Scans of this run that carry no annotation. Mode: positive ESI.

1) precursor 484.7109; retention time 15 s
| Ion m/z | Rel. Int. |
| :-: | :-: |
| 212.8454 | 100 |
| 214.8440 | 43 |
| 174.8949 | 22 |
| 196.8780 | 16 |
| 198.9892 | 10 |
| 200.9809 | 9 |
| 312.8498 | 8 |
| 330.7754 | 8 |
| 314.8415 | 6 |
| 181.9763 | 6 |
| 272.8622 | 5 |
| 318.9308 | 5 |
| 180.9763 | 5 |
| 296.8495 | 5 |
| 112.0495 | 5 |
| 218.9319 | 5 |
| 386.0284 | 4 |
| 196.9499 | 4 |
| 199.9861 | 4 |
| 305.0018 | 4 |
| 348.7777 | 4 |
| 291.9551 | 4 |
| 305.1553 | 4 |
| 304.9562 | 4 |
| 274.8960 | 4 |
| 130.0522 | 4 |
| 305.9653 | 4 |
| 241.9964 | 4 |
| 267.0782 | 4 |
| 220.9639 | 4 |
| 229.0357 | 4 |
| 352.7532 | 4 |
| 198.8747 | 3 |
| 287.0480 | 3 |
| 145.0541 | 3 |
| 358.8733 | 3 |

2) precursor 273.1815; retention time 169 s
| Ion m/z | Rel. Int. |
| :-: | :-: |
| 273.1798 | 100 |
| 182.1557 | 72 |
| 255.1716 | 67 |
| 219.1489 | 65 |
| 210.1499 | 58 |
| 194.1190 | 38 |
| 211.1454 | 28 |
| 166.1230 | 27 |
| 184.1340 | 27 |
| 191.1539 | 23 |
| 237.1597 | 23 |
| 193.1312 | 22 |
| 164.1422 | 20 |
| 131.0868 | 19 |
| 192.1415 | 17 |
| 150.1275 | 15 |
| 105.0709 | 15 |
| 81.0709 | 14 |
| 138.1277 | 12 |
| 119.0871 | 12 |
| 147.1181 | 12 |
| 200.1641 | 11 |
| 95.0858 | 11 |
| 220.1511 | 11 |
| 149.0954 | 11 |
| 220.1315 | 10 |
| 81.0454 | 10 |
| 121.1010 | 10 |
| 107.0865 | 9 |
| 133.0999 | 9 |
| 176.1096 | 8 |
| 135.0997 | 8 |
| 121.0767 | 8 |
| 99.0565 | 7 |
| 79.0533 | 7 |
| 95.0582 | 7 |

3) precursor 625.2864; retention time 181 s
| Ion m/z | Rel. Int. |
| :-: | :-: |
| 622.0292 | 100 |
| 623.0314 | 23 |
| 540.0061 | 11 |
| 477.9892 | 5 |
| 287.1408 | 5 |
| 558.0145 | 4 |
| 475.9932 | 3 |
| 455.9856 | 2 |
| 393.9688 | 2 |
| 541.0112 | 2 |
| 148.0766 | 2 |
| 415.9708 | 2 |
| 413.9771 | 2 |
| 331.9565 | 2 |

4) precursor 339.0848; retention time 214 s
| Ion m/z | Rel. Int. |
| :-: | :-: |
| 164.0715 | 100 |
| 136.0755 | 54 |
| 165.0768 | 19 |
| 124.0759 | 16 |
| 182.0817 | 12 |
| 123.0432 | 8 |
| 322.2020 | 8 |
| 79.0527 | 7 |
| 211.0929 | 7 |
| 122.0602 | 7 |
| 132.0840 | 7 |
| 152.0710 | 6 |
| 321.1405 | 6 |
| 321.2182 | 6 |
| 130.0885 | 6 |
| 337.1641 | 6 |
| 259.1445 | 6 |
| 180.1027 | 6 |
| 222.1578 | 6 |
| 138.0905 | 5 |
| 318.1723 | 5 |
| 137.0990 | 5 |
| 295.1796 | 5 |
| 125.0738 | 5 |
| 229.1261 | 5 |

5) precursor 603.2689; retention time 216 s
| Ion m/z | Rel. Int. |
| :-: | :-: |
| 415.1647 | 100 |
| 263.0806 | 59 |
| 245.0705 | 40 |
| 416.1680 | 22 |
| 227.0599 | 22 |
| 281.0913 | 4 |
| 264.0825 | 4 |
| 417.1705 | 4 |
| 246.0739 | 4 |
| 433.1756 | 3 |
| 228.0632 | 3 |
| 419.1637 | 2 |

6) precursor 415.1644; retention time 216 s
| Ion m/z | Rel. Int. |
| :-: | :-: |
| 245.0708 | 100 |
| 263.0808 | 85 |
| 227.0600 | 62 |
| 209.0495 | 20 |
| 264.0851 | 9 |
| 246.0738 | 9 |
| 415.1640 | 6 |
| 228.0612 | 4 |
| 171.0319 | 4 |
| 153.0223 | 3 |
| 189.0446 | 3 |
| 265.0807 | 3 |
| 281.0938 | 3 |
| 123.1202 | 3 |
| 413.1739 | 3 |
| 412.2511 | 2 |
| 191.0347 | 2 |
| 172.1354 | 2 |
| 361.1674 | 2 |
| 105.0690 | 2 |

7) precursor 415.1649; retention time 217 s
| Ion m/z | Rel. Int. |
| :-: | :-: |
| 245.0705 | 100 |
| 263.0812 | 71 |
| 227.0591 | 60 |
| 209.0490 | 15 |
| 246.0737 | 12 |
| 264.0829 | 9 |
| 189.0433 | 6 |
| 191.0356 | 5 |
| 171.0329 | 5 |
| 412.2569 | 5 |
| 413.2499 | 4 |
| 415.1653 | 4 |
| 153.0249 | 4 |
| 281.0971 | 4 |
| 135.0815 | 4 |
| 387.0771 | 4 |
| 164.0735 | 3 |
| 228.0618 | 3 |
| 267.1140 | 3 |
| 130.0869 | 3 |
| 149.0948 | 3 |
| 211.0906 | 3 |
| 263.0345 | 3 |
| 269.0925 | 3 |
| 185.0963 | 3 |
| 265.0884 | 2 |
| 279.1760 | 2 |
| 109.1012 | 2 |
| 351.0417 | 2 |
| 224.1610 | 2 |
| 252.1563 | 2 |
| 233.0756 | 2 |
| 228.1221 | 2 |
| 139.1138 | 2 |

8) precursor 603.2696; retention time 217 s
| Ion m/z | Rel. Int. |
| :-: | :-: |
| 415.1638 | 100 |
| 263.0814 | 52 |
| 245.0717 | 42 |
| 227.0585 | 25 |
| 416.1666 | 17 |
| 417.1770 | 12 |
| 264.0858 | 10 |
| 433.1770 | 8 |
| 281.0848 | 5 |
| 189.0595 | 5 |
| 163.1128 | 5 |
| 233.0824 | 5 |
| 216.1273 | 4 |
| 301.1570 | 4 |
| 361.1352 | 4 |
| 402.1869 | 4 |
| 124.0748 | 4 |
| 173.0935 | 4 |
| 301.1129 | 4 |
| 601.3130 | 4 |
| 399.1797 | 4 |
| 128.0709 | 4 |
| 217.1261 | 4 |
| 469.1455 | 4 |
| 373.0650 | 4 |
| 412.1490 | 4 |
| 296.1395 | 4 |

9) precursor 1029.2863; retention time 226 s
| Ion m/z | Rel. Int. |
| :-: | :-: |
| 699.1751 | 100 |
| 387.0758 | 79 |
| 700.1782 | 32 |
| 369.0657 | 27 |
| 388.0815 | 14 |
| 375.0820 | 12 |
| 701.1779 | 10 |
| 370.0764 | 6 |
| 702.1772 | 5 |
| 343.0867 | 5 |
| 699.0770 | 4 |
| 699.3803 | 4 |
| 147.0439 | 3 |
| 303.1515 | 3 |
| 161.0609 | 3 |
| 423.1945 | 3 |
| 457.0396 | 3 |

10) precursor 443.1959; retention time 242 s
| Ion m/z | Rel. Int. |
| :-: | :-: |
| 259.0862 | 100 |
| 277.0961 | 92 |
| 241.0774 | 63 |
| 302.1955 | 48 |
| 160.0982 | 22 |
| 223.0647 | 12 |
| 303.1996 | 12 |
| 260.0935 | 12 |
| 443.1906 | 11 |
| 266.1746 | 9 |
| 278.1011 | 9 |
| 441.2462 | 9 |
| 142.0864 | 9 |
| 242.0786 | 8 |
| 295.1047 | 8 |
| 140.0729 | 7 |
| 112.0774 | 7 |
| 228.1568 | 7 |
| 167.0394 | 6 |
| 440.2964 | 6 |
| 203.0605 | 6 |
| 170.1165 | 5 |
| 315.1317 | 5 |
| 238.1111 | 5 |
| 441.3011 | 5 |
| 188.1275 | 5 |
| 258.1652 | 5 |
| 149.0947 | 5 |
| 118.0881 | 4 |
| 135.0801 | 4 |
| 184.1283 | 4 |
| 185.0468 | 4 |
| 383.1672 | 4 |
| 372.2330 | 4 |
| 251.1240 | 4 |
| 161.1307 | 3 |

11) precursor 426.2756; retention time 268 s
| Ion m/z | Rel. Int. |
| :-: | :-: |
| 301.1920 | 100 |
| 426.2748 | 49 |
| 302.1973 | 25 |
| 272.1529 | 14 |
| 303.1706 | 9 |
| 144.1011 | 8 |
| 126.0928 | 7 |
| 122.0962 | 7 |
| 118.0874 | 6 |
| 258.1709 | 4 |
| 300.1822 | 4 |
| 100.0765 | 4 |
| 312.2182 | 3 |
| 123.0441 | 3 |
| 150.0931 | 3 |
| 237.1075 | 3 |
| 227.1560 | 3 |
| 198.1507 | 3 |
| 169.0993 | 3 |
| 133.0641 | 3 |
| 166.0858 | 3 |
| 105.0705 | 3 |
| 210.1498 | 2 |
| 119.0863 | 2 |
| 198.1138 | 2 |
| 136.1119 | 2 |
| 187.1502 | 2 |
| 254.1736 | 2 |
| 228.1603 | 2 |
| 406.2440 | 2 |

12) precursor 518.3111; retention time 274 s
| Ion m/z | Rel. Int. |
| :-: | :-: |
| 518.3110 | 100 |
| 400.2460 | 9 |
| 418.2577 | 6 |
| 382.2355 | 5 |
| 501.2990 | 3 |
| 475.3174 | 3 |
| 502.2963 | 2 |
| 202.1228 | 2 |
| 383.2418 | 2 |
| 101.0607 | 2 |
| 130.0667 | 2 |
| 419.2601 | 2 |
| 191.1078 | 2 |
| 105.0730 | 2 |
| 153.0528 | 2 |
| 401.2549 | 2 |
| 185.1613 | 1 |
| 188.1275 | 1 |
| 476.3161 | 1 |
| 402.2692 | 1 |
| 516.3189 | 1 |
| 265.0865 | 1 |
| 161.0960 | 1 |
| 515.2704 | 1 |
| 269.1222 | 1 |
| 237.1159 | 1 |
| 387.2616 | 1 |
| 330.2062 | 1 |
| 295.1538 | 1 |
| 420.2695 | 1 |
| 515.3124 | 1 |
| 170.1046 | 1 |
| 234.1206 | 1 |
| 484.2814 | 1 |
| 498.2791 | 1 |
| 468.0756 | 1 |

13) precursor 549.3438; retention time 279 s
| Ion m/z | Rel. Int. |
| :-: | :-: |
| 300.1835 | 100 |
| 299.1764 | 53 |
| 549.3402 | 31 |
| 301.1880 | 30 |
| 425.2678 | 18 |
| 424.2610 | 13 |
| 426.2717 | 11 |
| 302.1893 | 6 |
| 547.3238 | 4 |
| 227.1582 | 3 |
| 547.2867 | 2 |
| 285.1203 | 2 |
| 547.3713 | 2 |

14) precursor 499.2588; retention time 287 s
| Ion m/z | Rel. Int. |
| :-: | :-: |
| 305.1283 | 100 |
| 287.1175 | 67 |
| 269.1060 | 44 |
| 499.2577 | 13 |
| 306.1316 | 11 |
| 288.1209 | 10 |
| 323.1394 | 9 |
| 251.0948 | 8 |
| 270.1104 | 7 |
| 257.1058 | 4 |
| 231.0909 | 4 |
| 454.2896 | 2 |
| 213.0803 | 2 |

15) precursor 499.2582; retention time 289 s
| Ion m/z | Rel. Int. |
| :-: | :-: |
| 305.1282 | 100 |
| 287.1176 | 59 |
| 269.1067 | 41 |
| 306.1308 | 17 |
| 386.2751 | 14 |
| 499.2580 | 13 |
| 251.0946 | 9 |
| 404.2827 | 8 |
| 288.1207 | 7 |
| 267.1216 | 6 |
| 323.1378 | 6 |
| 123.0433 | 5 |
| 270.1121 | 5 |
| 307.1296 | 4 |
| 231.0923 | 4 |
| 253.0977 | 4 |
| 368.2587 | 3 |
| 239.0921 | 3 |
| 271.1144 | 3 |
| 497.2685 | 3 |
| 209.0816 | 3 |
| 161.0991 | 3 |
| 309.1033 | 3 |
| 497.2360 | 3 |
| 213.0805 | 3 |
| 195.0681 | 2 |
| 253.1425 | 2 |
| 497.3277 | 2 |
| 275.1955 | 2 |
| 91.0538 | 2 |
| 257.1011 | 2 |
| 386.2161 | 2 |
| 181.0834 | 2 |

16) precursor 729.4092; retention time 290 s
| Ion m/z | Rel. Int. |
| :-: | :-: |
| 499.2598 | 100 |
| 305.1285 | 50 |
| 500.2588 | 23 |
| 287.1194 | 20 |
| 269.1053 | 14 |
| 323.1383 | 12 |
| 501.2624 | 11 |
| 307.1349 | 8 |
| 306.1319 | 7 |
| 181.0841 | 6 |
| 367.2434 | 5 |
| 501.1305 | 5 |
| 222.1127 | 5 |
| 109.0620 | 5 |
| 383.0774 | 5 |
| 727.4285 | 5 |
| 508.1487 | 4 |

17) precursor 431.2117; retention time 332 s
| Ion m/z | Rel. Int. |
| :-: | :-: |
| 133.0659 | 100 |
| 429.2844 | 18 |
| 120.0811 | 17 |
| 134.0693 | 10 |
| 136.0613 | 8 |
| 151.0775 | 7 |
| 117.0694 | 6 |
| 297.1357 | 5 |
| 131.0853 | 4 |
| 119.0859 | 4 |
| 107.0850 | 4 |
| 391.1896 | 4 |
| 149.1301 | 3 |
| 111.0459 | 3 |
| 123.0421 | 3 |
| 103.0543 | 3 |
| 171.1030 | 3 |
| 263.1385 | 3 |
| 91.0542 | 3 |

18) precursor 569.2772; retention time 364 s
| Ion m/z | Rel. Int. |
| :-: | :-: |
| 569.2792 | 100 |
| 567.2630 | 14 |
| 299.2571 | 11 |
| 509.2505 | 9 |
| 207.1011 | 7 |
| 409.2350 | 7 |
| 225.0957 | 7 |
| 471.3124 | 6 |
| 235.1299 | 6 |
| 251.1200 | 5 |
| 541.2839 | 5 |
| 233.1208 | 5 |
| 349.1955 | 5 |
| 539.2494 | 5 |

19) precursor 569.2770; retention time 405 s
| Ion m/z | Rel. Int. |
| :-: | :-: |
| 569.2791 | 100 |
| 567.2678 | 17 |
| 123.0445 | 16 |
| 523.2444 | 8 |
| 139.0778 | 8 |
| 237.1082 | 8 |
| 181.0835 | 7 |
| 145.1009 | 7 |
| 279.1540 | 7 |
| 567.4041 | 7 |
| 97.0710 | 7 |
| 135.1185 | 6 |
| 542.2802 | 6 |
| 541.2770 | 5 |

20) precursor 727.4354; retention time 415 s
| Ion m/z | Rel. Int. |
| :-: | :-: |
| 727.4351 | 100 |
| 683.4158 | 8 |
| 683.9178 | 7 |
| 197.0842 | 6 |
| 209.0832 | 5 |
| 295.1217 | 5 |
| 251.1264 | 4 |
| 237.1155 | 4 |
| 247.2027 | 4 |
| 412.0998 | 4 |

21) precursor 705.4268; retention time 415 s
| Ion m/z | Rel. Int. |
| :-: | :-: |
| 705.4211 | 100 |
| 181.0845 | 7 |
| 323.1392 | 6 |
| 661.8920 | 5 |
| 187.1542 | 5 |
| 124.0820 | 5 |
| 703.3572 | 5 |
| 197.0793 | 5 |
| 111.0450 | 5 |
| 393.1466 | 5 |

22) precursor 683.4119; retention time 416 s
| Ion m/z | Rel. Int. |
| :-: | :-: |
| 683.4103 | 100 |
| 681.4420 | 9 |
| 121.1024 | 6 |
| 680.4100 | 6 |
| 369.1897 | 6 |
| 295.1559 | 5 |
| 681.3683 | 5 |
| 251.1308 | 5 |

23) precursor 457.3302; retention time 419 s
| Ion m/z | Rel. Int. |
| :-: | :-: |
| 457.3279 | 100 |
| 455.3132 | 23 |
| 149.0991 | 12 |
| 123.0415 | 11 |
| 123.0807 | 9 |
| 339.2198 | 8 |
| 357.2331 | 6 |
| 267.1203 | 6 |
| 137.0586 | 5 |
| 137.0947 | 4 |
| 341.2042 | 4 |
| 95.0847 | 4 |
| 399.1759 | 4 |
| 395.1662 | 4 |

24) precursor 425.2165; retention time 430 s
| Ion m/z | Rel. Int. |
| :-: | :-: |
| 324.3255 | 100 |
| 339.2248 | 13 |
| 237.1089 | 12 |
| 337.2036 | 12 |
| 325.3266 | 11 |
| 321.2134 | 7 |
| 223.0910 | 7 |
| 179.0697 | 6 |
| 95.0854 | 6 |
| 357.2273 | 5 |
| 351.1757 | 5 |
| 131.0842 | 5 |
| 295.1480 | 5 |
| 159.1182 | 4 |
| 355.2082 | 4 |
| 177.0894 | 4 |
| 340.2311 | 4 |
| 133.1027 | 4 |
| 373.2388 | 4 |

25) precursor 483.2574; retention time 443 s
| Ion m/z | Rel. Int. |
| :-: | :-: |
| 481.3649 | 100 |
| 237.1135 | 8 |
| 295.1465 | 4 |
| 155.0103 | 4 |
| 95.0842 | 4 |
| 321.1706 | 4 |
| 481.2357 | 4 |

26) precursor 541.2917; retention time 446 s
| Ion m/z | Rel. Int. |
| :-: | :-: |
| 340.3221 | 100 |
| 237.1113 | 23 |
| 181.0858 | 23 |
| 283.2655 | 21 |
| 539.2428 | 19 |
| 497.2855 | 18 |
| 284.2664 | 18 |
| 195.0998 | 17 |
| 295.1507 | 16 |
| 538.2445 | 15 |
| 521.2493 | 14 |
| 512.2518 | 14 |
| 123.0420 | 14 |
| 281.1433 | 13 |

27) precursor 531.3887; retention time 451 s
| Ion m/z | Rel. Int. |
| :-: | :-: |
| 531.3879 | 100 |
| 209.0799 | 3 |
| 123.0427 | 3 |
| 329.1671 | 2 |
| 193.0868 | 2 |
| 137.0596 | 2 |

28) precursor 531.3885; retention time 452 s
| Ion m/z | Rel. Int. |
| :-: | :-: |
| 531.3871 | 100 |
| 197.0818 | 4 |
| 181.0832 | 3 |
| 253.1441 | 3 |
| 195.1006 | 3 |
| 311.1274 | 3 |

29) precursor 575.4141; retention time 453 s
| Ion m/z | Rel. Int. |
| :-: | :-: |
| 575.4131 | 100 |
| 535.2694 | 8 |
| 123.0416 | 5 |
| 573.3402 | 5 |
| 131.0863 | 5 |
| 296.1574 | 5 |

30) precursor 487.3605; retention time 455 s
| Ion m/z | Rel. Int. |
| :-: | :-: |
| 487.3599 | 100 |
| 123.0827 | 8 |
| 139.0744 | 8 |
| 197.0775 | 7 |
| 209.0780 | 7 |
| 107.0857 | 6 |
| 237.1086 | 6 |
| 135.1136 | 5 |

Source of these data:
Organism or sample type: Ceratotherium simum simum
Acquired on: maXis
Preparation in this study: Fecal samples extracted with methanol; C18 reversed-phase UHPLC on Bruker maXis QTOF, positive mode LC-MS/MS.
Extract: methanol
Material: feces
Method: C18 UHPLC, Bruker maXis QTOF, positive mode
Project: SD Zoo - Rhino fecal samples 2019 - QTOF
